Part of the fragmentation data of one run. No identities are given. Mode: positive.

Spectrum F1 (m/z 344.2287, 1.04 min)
strong (>30%): 89.060 98.985
medium (5-30%): 80.949 133.086 174.992

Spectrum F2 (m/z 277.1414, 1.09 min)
strong (>30%): 149.023
medium (5-30%): 57.071 80.948 81.001 109.032 135.003 277.141
weak (<5%): 90.977

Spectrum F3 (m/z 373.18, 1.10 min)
strong (>30%): 91.058 285.009 286.010 373.183
medium (5-30%): 80.948 89.060 90.977 107.967 133.086 135.003 167.055 268.977 287.007 288.008 299.061 355.070 356.070 357.067
weak (<5%): 82.945 129.055 269.979 300.062

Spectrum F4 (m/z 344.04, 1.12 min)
strong (>30%): 89.060 98.985 133.086 174.992
medium (5-30%): 80.948 176.989 177.112
weak (<5%): 135.003 251.000

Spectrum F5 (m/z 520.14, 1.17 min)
strong (>30%): 133.086 299.062
medium (5-30%): 131.071 134.089 149.045 167.055 177.112 225.043 300.062 301.059 344.976 359.029
weak (<5%): 175.075 239.095 281.051 345.977

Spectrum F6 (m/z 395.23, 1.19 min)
strong (>30%): 393.209
medium (5-30%): 107.967 113.060 135.003
weak (<5%): 90.977

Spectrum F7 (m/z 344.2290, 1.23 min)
strong (>30%): 89.060 98.985
medium (5-30%): 133.086 174.992
weak (<5%): 80.949

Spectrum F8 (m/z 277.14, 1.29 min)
strong (>30%): 149.023 277.141
medium (5-30%): 80.948 81.001 109.032 135.003
weak (<5%): 90.977

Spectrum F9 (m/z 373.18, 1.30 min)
strong (>30%): 91.058 285.009 373.183
medium (5-30%): 80.948 89.060 90.977 107.967 133.086 135.003 268.978 286.010 287.007 299.061 355.069 356.070
weak (<5%): 82.946 87.045 129.055 167.056 288.007 357.068

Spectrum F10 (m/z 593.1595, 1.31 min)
strong (>30%): 91.058 285.010
medium (5-30%): 73.048 80.949 82.946 88.979 89.060 90.977 107.967 135.003 167.056 239.095 268.978 286.010 287.008 299.062 303.020 355.069 418.996
weak (<5%): 300.061

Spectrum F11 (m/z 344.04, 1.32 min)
strong (>30%): 89.060 98.985 133.086 174.992
medium (5-30%): 80.948 176.989 177.112 251.000
weak (<5%): 107.967 135.003

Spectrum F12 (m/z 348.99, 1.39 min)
strong (>30%): 80.949 98.985 113.060 272.982
medium (5-30%): 82.946 90.977 107.967 129.052 135.003 139.015 174.992 176.989 196.974 274.979 347.167 348.989

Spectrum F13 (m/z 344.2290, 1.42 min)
strong (>30%): 89.060 98.985
medium (5-30%): 80.949 133.086 174.992

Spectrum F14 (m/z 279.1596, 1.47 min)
strong (>30%): 113.060 149.023
medium (5-30%): 57.071 80.949 82.946 90.977 150.027 277.141
weak (<5%): 81.001 135.004

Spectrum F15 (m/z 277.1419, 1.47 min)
strong (>30%): 149.023
medium (5-30%): 57.071 80.949 81.001 109.032 277.141
weak (<5%): 90.977

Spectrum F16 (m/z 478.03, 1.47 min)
strong (>30%): 133.086
medium (5-30%): 132.003 134.089 160.034 177.112 319.980

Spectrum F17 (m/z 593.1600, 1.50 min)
strong (>30%): 91.058 285.010
medium (5-30%): 73.048 80.949 89.060 90.977 107.967 135.003 167.056 239.095 268.978 286.010 287.008 299.062 300.063 303.020 355.070 418.995
weak (<5%): 133.086 344.976

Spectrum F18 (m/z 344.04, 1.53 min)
strong (>30%): 89.060 98.985 133.086 174.992
medium (5-30%): 80.949 176.989 177.112 251.000

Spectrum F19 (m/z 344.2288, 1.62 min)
strong (>30%): 89.060 98.985
medium (5-30%): 80.948 133.086 174.992

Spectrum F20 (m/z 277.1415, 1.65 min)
strong (>30%): 149.023
medium (5-30%): 57.071 80.949 81.001 109.032 135.003 277.141
weak (<5%): 90.977

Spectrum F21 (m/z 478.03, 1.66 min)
strong (>30%): 133.086
medium (5-30%): 132.003 134.089 177.112 319.979
weak (<5%): 160.035

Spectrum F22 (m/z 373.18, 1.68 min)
strong (>30%): 91.058 285.009 286.010 373.183
medium (5-30%): 80.948 89.060 90.977 107.967 133.086 135.003 268.977 287.007 299.061 355.069 356.070 357.069
weak (<5%): 129.055 167.056 288.008 303.020

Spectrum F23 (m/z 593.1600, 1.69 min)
strong (>30%): 91.058 285.009
medium (5-30%): 73.048 80.948 89.060 90.977 107.967 135.003 167.055 239.095 268.978 286.010 287.007 299.061 303.020 355.070 418.995
weak (<5%): 149.045 300.062 344.976

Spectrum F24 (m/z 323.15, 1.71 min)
strong (>30%): 113.060
medium (5-30%): 80.949 90.977 107.967 114.063 119.008 135.003
weak (<5%): 82.946 160.061 323.146

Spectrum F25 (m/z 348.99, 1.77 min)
strong (>30%): 98.985 113.060
medium (5-30%): 80.949 82.946 90.977 107.967 135.003 139.016 174.992 176.989 196.974 272.982 274.979 348.991
weak (<5%): 215.024 347.168

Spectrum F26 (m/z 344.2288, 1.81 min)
strong (>30%): 89.060 98.985
medium (5-30%): 133.086 174.992
weak (<5%): 80.949

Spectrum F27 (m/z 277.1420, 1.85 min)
strong (>30%): 149.023
medium (5-30%): 57.071 80.949 81.001 90.977 109.032 277.141
weak (<5%): 135.003

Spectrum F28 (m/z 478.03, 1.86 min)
strong (>30%): 133.086
medium (5-30%): 132.003 134.089 177.112 319.980
weak (<5%): 131.070 160.035

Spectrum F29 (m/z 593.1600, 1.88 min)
strong (>30%): 91.058 285.010
medium (5-30%): 73.048 80.949 82.946 88.979 89.060 90.977 107.967 135.003 167.056 239.095 268.978 286.010 299.062 300.062 303.021 355.070
weak (<5%): 149.045 287.008 418.995

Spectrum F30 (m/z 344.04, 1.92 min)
strong (>30%): 89.060 98.985 133.086 174.992
medium (5-30%): 80.949 176.989 177.112 251.000
weak (<5%): 107.967

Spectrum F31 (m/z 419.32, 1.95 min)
strong (>30%): 417.210
medium (5-30%): 88.979 89.060 90.977 107.967 133.086 135.003 149.024 158.964
weak (<5%): 140.959 216.923

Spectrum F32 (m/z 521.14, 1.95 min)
strong (>30%): 133.086 299.062
medium (5-30%): 134.090 135.003 149.045 167.056 177.112 225.043 239.095 281.051 300.062 301.059 344.977 345.977 346.975 359.029 418.995 519.285
weak (<5%): 131.070

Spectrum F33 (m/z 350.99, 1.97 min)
strong (>30%): 113.060 349.183
medium (5-30%): 80.949 82.946 90.977 98.985 107.967 135.003 139.016 272.982 274.979 348.990 350.988
weak (<5%): 158.964

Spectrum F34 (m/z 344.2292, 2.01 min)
strong (>30%): 89.060 98.985
medium (5-30%): 80.948 133.086 174.992

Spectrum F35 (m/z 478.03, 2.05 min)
strong (>30%): 133.086
medium (5-30%): 132.003 134.089 177.112 319.979
weak (<5%): 131.071

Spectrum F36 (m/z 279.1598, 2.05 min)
strong (>30%): 149.023
medium (5-30%): 57.071 80.949 113.060 150.027 277.141
weak (<5%): 109.032

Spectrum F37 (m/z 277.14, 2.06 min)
strong (>30%): 149.023
medium (5-30%): 80.949 109.032 135.003 277.141
weak (<5%): 81.001 90.977

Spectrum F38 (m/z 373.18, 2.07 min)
strong (>30%): 91.058 285.010 286.010 373.183
medium (5-30%): 80.949 89.060 90.977 129.055 133.086 135.003 268.978 287.007 288.008 299.062 355.070 356.070
weak (<5%): 107.967 111.045 167.055 269.978 357.068

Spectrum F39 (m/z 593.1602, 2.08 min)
strong (>30%): 91.058 285.009
medium (5-30%): 73.048 80.949 89.060 90.977 107.967 135.003 167.055 239.095 286.010 299.062 300.062 303.020 418.996
weak (<5%): 268.978 287.008 355.069

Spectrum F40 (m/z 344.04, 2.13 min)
strong (>30%): 89.060 98.985 133.086 174.992
medium (5-30%): 80.949 107.967 176.989 177.112 251.000
weak (<5%): 102.092

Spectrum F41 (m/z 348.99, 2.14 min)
strong (>30%): 80.949 98.985 113.060 139.016 272.982
medium (5-30%): 82.945 88.979 90.977 107.967 135.003 174.992 176.989 196.974 274.979 347.168 348.991

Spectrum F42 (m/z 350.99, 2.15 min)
strong (>30%): 349.183
medium (5-30%): 80.948 82.946 90.977 98.985 107.967 113.060 135.003 139.016 272.982 274.979 350.987
weak (<5%): 129.052 158.964

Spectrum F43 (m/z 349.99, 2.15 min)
strong (>30%): 80.948 98.985 113.060 139.015
medium (5-30%): 82.945 90.977 107.967 129.052 135.003 174.992 176.989 272.982 274.979
weak (<5%): 133.086

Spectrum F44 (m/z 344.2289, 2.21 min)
strong (>30%): 89.060 98.985
medium (5-30%): 80.949 133.086 174.992

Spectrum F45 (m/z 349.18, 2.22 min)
strong (>30%): 98.985 349.183
medium (5-30%): 80.948 90.977 107.967 113.060 135.003 139.015 174.993 176.989 272.982 274.979
weak (<5%): 82.945 196.974 215.024 347.168

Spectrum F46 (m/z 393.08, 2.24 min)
strong (>30%): 149.023
medium (5-30%): 90.977 107.967 113.060 135.003 150.027 167.034 391.196
weak (<5%): 89.060

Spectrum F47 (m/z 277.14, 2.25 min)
strong (>30%): 149.023 277.141
medium (5-30%): 80.949 90.977 109.032 135.003
weak (<5%): 81.001 82.946 275.110

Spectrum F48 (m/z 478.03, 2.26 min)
strong (>30%): 133.086
medium (5-30%): 132.003 134.089 177.112 319.979
weak (<5%): 160.034 295.035

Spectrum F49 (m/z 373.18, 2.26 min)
strong (>30%): 91.058 285.010 286.010 373.183
medium (5-30%): 80.949 89.060 90.977 107.967 129.055 133.086 167.056 268.977 287.007 299.062 355.070 356.069 357.069
weak (<5%): 111.044 269.978 288.008

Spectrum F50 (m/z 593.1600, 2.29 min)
strong (>30%): 91.058 285.010
medium (5-30%): 73.048 80.949 82.946 88.979 89.060 90.977 107.967 135.003 167.056 239.095 268.978 286.010 299.062 303.020 355.069
weak (<5%): 240.096 287.008 300.062 344.977 418.996

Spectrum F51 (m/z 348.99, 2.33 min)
strong (>30%): 98.985 113.060
medium (5-30%): 80.949 82.945 88.979 90.977 107.967 129.052 135.003 139.016 174.992 176.989 272.981 274.978 348.990

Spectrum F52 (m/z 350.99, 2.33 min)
strong (>30%): 349.183
medium (5-30%): 80.949 90.977 98.985 107.967 113.060 135.003 139.016 272.982 274.979 350.987
weak (<5%): 82.945 88.979

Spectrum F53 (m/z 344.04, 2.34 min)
strong (>30%): 89.060 98.985 133.086 174.992
medium (5-30%): 176.989 177.112 251.000
weak (<5%): 80.949

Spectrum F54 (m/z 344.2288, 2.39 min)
strong (>30%): 89.060 98.985
medium (5-30%): 133.086 174.992
weak (<5%): 80.949

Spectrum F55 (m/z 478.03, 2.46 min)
strong (>30%): 133.086
medium (5-30%): 134.089 177.112 319.980
weak (<5%): 131.070 132.003

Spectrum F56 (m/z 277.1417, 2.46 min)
strong (>30%): 149.023
medium (5-30%): 57.071 80.949 81.001 84.960 90.977 109.032 277.141

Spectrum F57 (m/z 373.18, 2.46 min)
strong (>30%): 91.058 285.010 286.010 373.183
medium (5-30%): 80.949 82.946 89.060 90.977 107.967 129.055 133.086 135.003 167.055 268.978 287.007 299.062 355.070 356.070 357.067
weak (<5%): 288.007 303.020

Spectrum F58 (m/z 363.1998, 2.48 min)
strong (>30%): 80.949 90.977 363.199
medium (5-30%): 82.946 88.979 89.060 107.967 135.003 140.959 158.964

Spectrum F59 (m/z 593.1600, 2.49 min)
strong (>30%): 91.058 285.009
medium (5-30%): 73.048 80.949 89.060 90.977 107.967 167.055 239.095 268.978 286.010 287.007 299.062 303.020 355.070 418.995
weak (<5%): 82.946 135.003 300.062

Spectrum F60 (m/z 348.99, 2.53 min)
strong (>30%): 80.948 90.977 98.985 113.060 139.016 272.982 274.979 348.990
medium (5-30%): 82.946 84.960 135.003 174.991 176.989 186.923 196.974 214.917 215.024 220.935 232.928 250.938 304.891 347.172

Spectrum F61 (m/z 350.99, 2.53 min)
strong (>30%): 349.183
medium (5-30%): 80.949 90.977 98.985 113.060 139.016 272.982 274.978 348.991 350.987
weak (<5%): 196.974

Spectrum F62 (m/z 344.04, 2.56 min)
strong (>30%): 89.060 98.985 174.992
medium (5-30%): 133.086 176.989 251.000
weak (<5%): 177.112

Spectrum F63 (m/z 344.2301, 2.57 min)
strong (>30%): 89.060 98.985
medium (5-30%): 133.086 174.992

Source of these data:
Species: Theonella swinhoei
MS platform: Q Exactive
Preparation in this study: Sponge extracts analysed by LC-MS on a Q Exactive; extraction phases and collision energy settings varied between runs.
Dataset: Theonella swinhoei (white chemotype)
